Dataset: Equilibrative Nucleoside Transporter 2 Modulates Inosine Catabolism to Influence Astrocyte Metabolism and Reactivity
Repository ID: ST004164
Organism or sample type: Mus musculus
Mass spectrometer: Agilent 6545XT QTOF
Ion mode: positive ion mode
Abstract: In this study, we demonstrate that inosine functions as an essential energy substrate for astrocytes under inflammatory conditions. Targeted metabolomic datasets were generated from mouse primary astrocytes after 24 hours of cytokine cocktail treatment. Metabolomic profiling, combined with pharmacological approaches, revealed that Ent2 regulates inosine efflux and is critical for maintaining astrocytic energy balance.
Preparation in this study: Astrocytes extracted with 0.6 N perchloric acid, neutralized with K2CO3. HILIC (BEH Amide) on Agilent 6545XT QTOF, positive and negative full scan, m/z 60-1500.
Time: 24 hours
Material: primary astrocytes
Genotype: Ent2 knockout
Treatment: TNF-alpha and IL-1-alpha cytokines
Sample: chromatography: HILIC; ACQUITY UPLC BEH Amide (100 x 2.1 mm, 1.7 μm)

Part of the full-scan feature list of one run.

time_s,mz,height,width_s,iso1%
373,93.070,6.9e2,49,-
373,399.346,4.3e2,71,-
373,123.055,4.3e2,18,-
373,111.044,3.2e2,17,-
374,144.113,5.9e2,5,-
374,121.101,4.6e2,61,-
374,437.302,3.1e2,9,-
374,103.955,8.6e2,17,-
374,109.064,5.3e2,6,-
374,100.076,3.1e2,5,-
375,105.954,4.4e2,17,-
375,90.935,4.0e2,9,-
375,463.316,3.8e2,5,-
376,98.060,3.3e2,6,-
376,172.181,3.1e2,4,-
376,218.859,2.9e2,13,-
376,429.239,2.5e2,5,-
377,153.138,6.4e2,84,-
378,111.080,3.9e2,8,-
378,196.877,5.2e2,53,-
379,137.097,3.4e2,5,-
380,113.115,2.6e2,3,-
380,521.945,7.1e2,4,-
380,132.076,5.0e2,106,-
381,505.971,8.4e2,4,-
381,543.927,4.8e2,4,-
381,125.071,3.7e2,18,-
381,165.054,2.9e2,2,-
382,147.169,3.7e2,14,-
382,121.064,3.1e2,12,-
382,629.242,6.0e2,5,-
383,95.024,5.7e2,6,-
383,212.851,3.2e2,12,-
384,301.152,7.9e2,7,-
384,115.076,4.5e2,57,-
384,111.044,2.9e2,5,-
385,137.096,3.5e2,4,-
385,172.181,3.3e2,3,-
385,90.935,3.1e2,3,-
386,156.149,5.8e2,92,-
386,142.142,5.5e2,20,-
387,82.065,1.2e3,121,-
387,111.080,5.5e2,8,-
387,108.080,3.2e2,9,-
387,139.075,4.1e2,12,-
387,251.981,3.0e2,13,-
388,545.977,1.2e3,5,-
388,147.113,1.1e3,8,-
388,84.045,4.4e2,10,-
388,82.998,3.9e2,10,-
388,124.076,3.2e2,5,-
388,127.075,3.2e2,12,-
389,561.951,8.0e2,6,-
389,113.060,5.6e2,69,-
389,567.957,3.1e2,4,-
389,107.086,2.7e2,5,-
389,413.212,6.9e2,6,-
389,583.932,5.4e2,6,-
389,112.076,4.1e2,6,-
390,246.155,1.3e3,6,-
390,128.070,3.7e2,11,-
391,182.079,5.8e2,17,-
391,85.065,4.1e2,8,-
391,218.859,2.9e2,13,-
391,200.095,2.9e2,3,-
392,103.086,5.1e2,82,-
392,113.045,4.4e2,16,-
392,56.049,3.7e2,6,-
393,140.056,4.0e2,7,-
394,144.138,4.4e2,5,-
394,320.218,5.5e2,11,-
395,125.071,3.2e2,4,-
395,108.080,3.7e2,11,-
395,105.954,3.4e2,5,-
397,152.070,2.9e2,14,-
398,176.875,4.9e2,78,-
398,484.275,1.6e3,6,22
398,171.149,1.3e3,7,-
398,240.170,4.6e2,5,-
398,82.998,3.8e2,5,-
398,139.075,3.6e2,21,-
398,176.122,3.3e2,5,-
399,100.075,9.8e2,7,-
399,153.613,3.0e2,3,-
399,128.070,3.6e2,10,-
400,105.953,3.2e2,3,-
400,234.128,3.0e2,3,-
400,130.159,3.6e2,58,-
401,169.085,5.3e2,84,-
403,129.102,5.8e2,9,-
403,111.080,4.5e2,12,-
404,113.115,4.3e2,70,-
404,79.054,3.2e2,5,-
404,112.076,2.7e2,2,-
405,147.113,7.4e2,6,-
405,375.097,3.3e2,6,-
405,147.169,5.6e2,64,-
406,165.054,3.1e2,3,-
406,137.097,2.9e2,6,-
407,180.904,4.4e2,68,-
407,128.952,3.4e2,11,-
408,434.261,5.7e2,8,-
408,109.064,4.4e2,6,-
409,160.901,1.1e3,134,-
410,139.050,3.9e2,56,-
410,182.080,3.1e2,4,-
410,124.076,2.9e2,7,-
411,55.054,6.6e2,16,-
411,128.126,4.8e2,92,-
411,56.049,3.4e2,4,-
411,152.070,3.5e2,12,-
411,105.953,3.2e2,7,-
411,183.108,3.1e2,3,-
412,216.226,1.7e3,64,-
412,109.076,4.2e2,42,-
412,153.091,3.3e2,21,-
414,121.101,3.6e2,9,-
414,99.099,6.5e2,88,-
414,82.997,2.8e2,3,-
415,222.112,6.4e2,87,-
415,138.066,5.6e2,82,-
416,325.160,4.7e2,6,-
416,109.064,3.8e2,3,-
417,310.186,4.4e2,9,-
417,108.080,3.2e2,9,-
417,262.128,3.1e2,4,-
418,218.859,2.6e2,4,-
419,100.075,1.1e3,8,-
419,117.102,9.5e2,6,-
419,187.143,5.5e2,9,-
419,139.075,3.0e2,7,-
419,122.097,3.1e2,5,-
420,128.070,3.0e2,11,-
420,725.003,3.4e2,2,94
420,137.097,3.1e2,5,-
421,198.196,1.2e3,84,-
422,91.054,4.3e2,46,-
422,124.077,3.4e2,9,-
422,790.065,3.4e2,2,-
424,203.222,1.1e3,63,-
424,111.080,4.5e2,4,-
424,789.974,3.5e2,6,-
424,250.986,3.2e2,4,-
425,110.096,1.3e3,85,-
426,180.997,2.9e2,3,-
426,142.031,7.0e2,20,-
426,109.064,4.0e2,7,-
426,105.953,3.0e2,5,-
427,172.181,4.6e2,64,-
427,790.063,4.4e2,5,-
427,79.054,3.3e2,12,-
428,82.998,3.3e2,4,-
429,262.176,1.6e3,24,-
429,230.131,4.2e2,21,-
429,227.186,4.1e2,24,-
430,244.147,6.1e2,24,-
430,263.170,5.8e2,24,-
430,375.097,3.1e2,14,-
431,726.506,8.0e2,4,-
431,847.256,5.4e2,3,96
431,847.089,4.6e2,3,118
431,726.793,4.4e2,4,-
431,1016.504,4.0e2,2,-
431,726.222,8.8e2,4,-
431,726.364,7.9e2,5,-
431,726.650,7.1e2,3,-
431,1016.704,5.2e2,4,-
431,109.076,4.5e2,34,-
431,726.936,2.9e2,3,-
432,153.091,3.0e2,24,-
432,100.075,3.4e2,7,-
433,291.183,8.1e2,18,-
433,781.064,2.7e2,4,-
434,239.114,5.0e2,7,-
434,158.118,4.1e2,5,-
434,250.987,2.7e2,6,-
435,129.101,3.1e2,9,-
435,111.044,3.0e2,3,-
435,152.070,2.6e2,5,-
435,109.064,4.0e2,9,-
436,159.168,1.3e3,83,-
437,196.877,2.9e2,5,-
437,130.141,8.2e2,65,-
437,359.122,2.9e2,4,-
438,111.080,5.0e2,7,-
438,108.080,3.1e2,7,-
438,399.346,3.9e2,120,-
439,137.096,2.9e2,5,-
439,212.094,3.5e2,10,-
439,437.097,2.6e2,5,-
440,139.076,2.8e2,5,-
441,250.986,3.3e2,5,-
442,375.097,3.3e2,7,-
442,107.086,2.9e2,4,-
443,109.101,4.6e2,16,-
443,90.110,4.5e2,83,-
443,82.997,3.4e2,3,-
443,232.164,3.2e2,3,-
444,139.075,2.9e2,8,-
444,152.070,2.6e2,8,-
